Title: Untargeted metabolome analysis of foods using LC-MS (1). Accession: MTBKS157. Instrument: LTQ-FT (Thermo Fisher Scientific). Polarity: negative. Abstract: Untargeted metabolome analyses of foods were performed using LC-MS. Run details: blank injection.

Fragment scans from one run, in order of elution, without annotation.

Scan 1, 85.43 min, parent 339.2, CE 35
323.3(100); 325.2(17); 297.2(9); 295.2(4); 313.5(4); 267.4(3); 183.1(3); 253.0(3); 184.9(3); 324.1(2); 281.2(2); 298.4(2); 282.9(2); 199.1(2); 279.4(2); 293.4(2); 309.3(2); 243.1(2)

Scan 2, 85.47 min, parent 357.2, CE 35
339.3(100); 323.4(14); 341.4(12); 285.3(4); 299.4(4); 315.3(4); 215.2(3); 297.3(3); 271.3(2); 201.0(2); 199.2(2); 263.3(2); 313.3(2); 229.0(2); 287.3(2); 340.5(2); 187.2(1); 311.1(1)

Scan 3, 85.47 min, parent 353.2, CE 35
335.3(100); 337.4(18); 259.3(13); 309.4(8); 336.5(5); 183.0(4); 277.0(3); 285.1(3); 211.1(3); 334.3(2); 257.1(2); 325.3(2); 255.4(2); 316.2(2); 247.1(2); 225.2(1); 307.1(1); 268.9(1)

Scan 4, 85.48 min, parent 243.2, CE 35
225.2(100); 199.0(37); 181.1(18); 227.1(17); 197.2(13); 226.1(10); 183.3(8); 211.2(7); 182.3(4); 199.6(3); 171.1(3); 163.0(3); 213.0(2); 165.3(2); 136.9(2); 207.2(2); 158.8(2); 74.6(1)

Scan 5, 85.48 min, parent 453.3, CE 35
407.3(100); 435.2(14); 409.3(5); 385.0(3); 267.1(3); 363.0(2); 436.0(2); 417.1(1); 337.2(1); 241.4(1); 255.1(1); 339.4(1)

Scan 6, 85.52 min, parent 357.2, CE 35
341.3(100); 343.4(9); 327.2(3); 342.4(2); 315.3(2); 300.7(1); 301.4(1); 322.9(1)

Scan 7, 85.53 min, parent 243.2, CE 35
225.8(100); 225.1(99); 197.2(91); 199.0(54); 227.1(41); 181.1(20); 207.3(16); 200.9(15); 183.1(13); 92.8(12); 127.3(11); 75.1(8); 215.0(8); 72.1(7); 179.0(6); 182.4(6); 165.3(6); 137.2(5)

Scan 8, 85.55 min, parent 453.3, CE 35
407.3(100); 435.1(10); 415.2(6); 255.3(4); 303.5(3); 409.3(3); 410.0(3); 208.9(2); 402.7(2); 436.5(2); 256.2(2); 435.8(2); 367.3(2); 406.2(2); 173.0(2); 414.5(1); 408.0(1); 391.4(1)

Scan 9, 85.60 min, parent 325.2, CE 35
307.3(100); 183.0(96); 281.4(25); 325.4(18); 183.9(14); 197.1(8); 170.0(8); 309.3(7); 225.2(7); 263.1(5); 261.3(4); 268.1(3); 211.1(3); 279.0(3); 118.9(3); 289.6(2); 295.2(2); 226.1(2)

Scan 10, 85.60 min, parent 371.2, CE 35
353.3(100); 335.3(9); 327.1(9); 325.2(8); 251.0(6); 285.0(5); 257.2(5); 355.4(4); 227.1(4); 309.0(3); 371.2(3); 361.6(3); 356.4(3); 277.1(3); 229.2(3); 204.8(3); 303.3(2); 311.3(2)

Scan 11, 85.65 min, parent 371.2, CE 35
353.3(100); 327.1(8); 335.3(8); 355.2(6); 325.2(6); 341.0(5); 277.3(4); 257.1(4); 311.2(4); 143.1(3); 252.9(2); 326.0(2); 309.3(2); 255.3(2); 241.3(2); 336.3(2); 341.6(1); 184.9(1)

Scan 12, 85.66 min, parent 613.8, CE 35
595.0(100); 525.1(96); 569.3(93); 299.1(88); 503.6(75); 596.3(57); 495.0(53); 577.1(53); 356.5(41); 570.0(36); 463.1(34); 265.1(33); 570.6(32); 539.3(32); 513.3(30); 554.4(27); 287.4(25); 328.2(23)
